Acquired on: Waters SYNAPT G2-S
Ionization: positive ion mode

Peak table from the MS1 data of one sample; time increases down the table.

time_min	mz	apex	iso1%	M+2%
0.58	137.958	2.7e2	-	-
0.58	214.914	4.6e2	-	-
0.58	156.036	3.4e2	-	-
0.58	279.864	3.2e2	-	-
0.61	200.140	3.1e2	-	-
0.62	284.293	2.4e2	-	-
0.63	199.175	2.6e2	-	-
0.63	139.981	3.7e2	-	-
0.63	192.944	3.5e2	-	-
0.63	149.017	3.3e2	-	-
0.64	201.882	3.1e2	-	-
0.65	201.884	2.4e2	-	-
0.65	214.913	3.3e2	-	-
0.65	183.107	3.2e2	-	-
0.66	279.863	3.2e2	-	-
0.67	246.860	3.4e2	-	-
0.67	138.957	2.5e2	-	-
0.68	268.909	4.0e2	-	-
0.69	191.138	4.8e2	-	-
0.69	262.857	3.6e2	-	-
0.69	195.904	2.6e2	-	-
0.71	307.862	2.5e2	-	-
0.72	156.035	3.0e2	-	-
0.73	191.140	4.1e2	-	-
0.73	201.884	2.4e2	-	-
0.74	137.981	5.5e2	-	-
0.74	181.927	2.4e2	-	-
0.75	156.035	3.2e2	-	-
0.75	149.017	2.8e2	-	-
0.76	209.922	2.6e2	-	-
0.77	84.952	4.4e2	-	-
0.77	194.113	3.6e2	-	-
0.78	170.091	2.9e2	-	-
0.78	192.155	2.8e2	-	-
0.79	192.944	3.5e2	-	-
0.79	268.912	3.3e2	-	-
0.79	413.271	2.7e2	-	-
0.79	137.957	2.6e2	-	-
0.79	191.935	5.3e2	-	-
0.80	191.138	5.5e2	-	-
0.80	98.954	4.6e2	-	-
0.80	209.924	3.2e2	-	-
0.80	190.927	3.6e2	-	-
0.81	170.972	3.9e2	-	-
0.81	293.107	2.7e2	-	-
0.81	192.942	2.7e2	-	-
0.81	181.928	2.4e2	-	-
0.82	200.140	2.4e2	-	-
0.82	149.018	2.9e2	-	-
0.82	137.958	2.5e2	-	-
0.82	284.236	2.4e2	-	-
0.82	246.860	2.4e2	-	-
0.83	183.108	5.1e2	-	-
0.84	284.293	2.7e2	-	-
0.84	197.124	2.4e2	-	-
0.84	201.883	2.4e2	-	-
0.84	192.945	2.9e2	-	-
0.84	192.154	2.7e2	-	-
0.85	149.018	2.7e2	-	-
0.86	301.075	4.1e2	-	-
0.86	193.925	2.9e2	-	-
0.87	195.908	3.7e2	-	-
0.87	192.935	2.4e2	-	-
0.87	268.909	3.2e2	-	-
0.87	200.143	2.8e2	-	-
0.90	191.138	5.5e2	-	-
0.92	200.140	2.8e2	-	-
0.92	114.960	2.6e2	-	-
0.92	312.328	2.4e2	-	-
0.92	214.913	3.3e2	-	-
0.93	170.972	2.9e2	-	-
0.95	104.001	2.8e2	-	-
0.95	195.907	4.3e2	-	-
0.96	139.981	2.4e2	-	-
0.97	151.916	4.8e2	-	-
0.98	190.929	3.5e2	-	-
0.98	192.944	2.4e2	-	-
1.01	214.914	2.9e2	-	-
1.01	241.883	2.5e2	-	-
1.01	137.957	3.2e2	-	-
1.03	413.270	2.4e2	-	-
1.03	183.108	2.8e2	-	-
1.04	186.896	3.4e2	-	-
1.04	284.237	2.7e2	-	-
1.04	134.935	2.4e2	-	-
1.05	202.889	3.3e2	-	-
1.06	191.936	4.8e2	-	-
1.06	201.882	3.7e2	-	-
1.06	182.957	3.3e2	-	-
1.06	136.924	3.2e2	-	-
1.06	198.935	3.8e2	-	-
1.06	110.001	3.2e2	-	-
1.06	199.177	2.4e2	-	-
1.06	217.855	2.4e2	-	-
1.07	246.860	4.5e2	-	-
1.07	136.915	2.8e2	-	-
1.07	98.954	5.6e2	-	-
1.07	209.922	2.7e2	-	-
1.07	150.908	2.4e2	-	-
1.08	183.105	2.7e2	-	-
